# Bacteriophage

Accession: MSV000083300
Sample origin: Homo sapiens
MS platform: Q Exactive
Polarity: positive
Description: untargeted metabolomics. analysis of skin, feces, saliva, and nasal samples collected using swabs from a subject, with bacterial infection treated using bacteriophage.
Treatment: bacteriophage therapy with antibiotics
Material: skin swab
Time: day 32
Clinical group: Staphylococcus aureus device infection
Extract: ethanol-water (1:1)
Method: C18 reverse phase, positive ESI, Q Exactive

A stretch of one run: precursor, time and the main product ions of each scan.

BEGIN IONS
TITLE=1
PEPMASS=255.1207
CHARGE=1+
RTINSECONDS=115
70.0655 46
100.1308 5
112.0869 43
248.0212 6
255.1204 100
END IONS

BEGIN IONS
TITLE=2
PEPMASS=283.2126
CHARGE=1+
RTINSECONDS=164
70.0654 100
112.0869 67
283.2129 18
END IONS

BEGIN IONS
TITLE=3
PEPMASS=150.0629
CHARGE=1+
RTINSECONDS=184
96.0523 2
105.0334 19
106.0366 66
150.0628 100
END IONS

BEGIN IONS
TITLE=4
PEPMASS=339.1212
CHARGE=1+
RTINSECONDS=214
81.0408 5
81.0704 8
82.0671 5
85.0648 5
95.0490 7
95.0856 6
107.0854 8
119.0854 7
123.0800 7
135.0801 8
159.1174 6
303.1961 10
321.2582 6
339.1190 100
END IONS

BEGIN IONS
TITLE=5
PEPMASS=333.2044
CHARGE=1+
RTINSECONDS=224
70.0655 3
81.0699 5
85.0395 4
93.0700 4
99.0440 5
105.0335 9
107.0852 3
145.1006 3
147.1172 4
149.0965 5
171.1163 3
175.1122 4
183.1031 5
189.1279 10
213.1278 3
238.2566 4
320.8654 4
333.2041 100
END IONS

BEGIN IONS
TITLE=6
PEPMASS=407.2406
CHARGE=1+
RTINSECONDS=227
75.0983 61
81.0702 79
94.9739 68
95.0495 70
95.0854 87
97.0646 100
107.0493 87
107.0857 81
109.0647 100
109.1008 66
125.0963 89
197.0130 86
END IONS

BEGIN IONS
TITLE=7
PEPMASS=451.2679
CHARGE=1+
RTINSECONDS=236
83.0855 4
93.0698 4
97.1011 4
123.0415 7
123.0803 4
125.0960 10
139.0502 12
189.1121 4
191.1044 5
192.9298 3
193.1207 10
195.0997 4
226.2433 4
227.1276 7
228.1315 8
235.0937 11
245.1390 9
246.1417 11
249.1464 4
251.1247 4
267.1583 4
291.1557 6
300.9737 3
309.1660 8
341.9861 4
351.2102 7
416.2339 8
433.2596 5
451.2695 100
END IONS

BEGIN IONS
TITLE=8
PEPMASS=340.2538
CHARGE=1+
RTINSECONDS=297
56.9982 1
60.0447 1
69.0702 2
72.0680 1
81.0698 2
85.0326 1
109.1013 2
119.0847 2
123.1173 1
137.0962 1
139.1116 1
149.0600 2
196.0512 1
280.2605 2
298.2725 4
340.2537 100
END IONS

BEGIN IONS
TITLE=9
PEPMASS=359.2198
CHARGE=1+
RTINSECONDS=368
60.0449 9
69.0698 4
95.0856 6
109.1013 6
161.1516 5
178.1297 5
181.0279 5
189.1637 6
189.1822 6
359.2194 100
END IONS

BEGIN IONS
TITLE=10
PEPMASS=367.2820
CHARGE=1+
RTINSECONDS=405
59.9969 5
69.0707 5
71.0858 5
75.8980 5
76.0497 5
81.0699 10
95.0857 7
99.0802 5
100.0701 5
107.0858 7
109.1009 7
121.1010 11
147.9683 5
159.1181 7
337.1041 5
367.2830 100
END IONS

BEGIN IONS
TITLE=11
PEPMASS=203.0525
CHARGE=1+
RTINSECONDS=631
63.9466 6
84.9600 9
192.9113 15
203.0529 100
END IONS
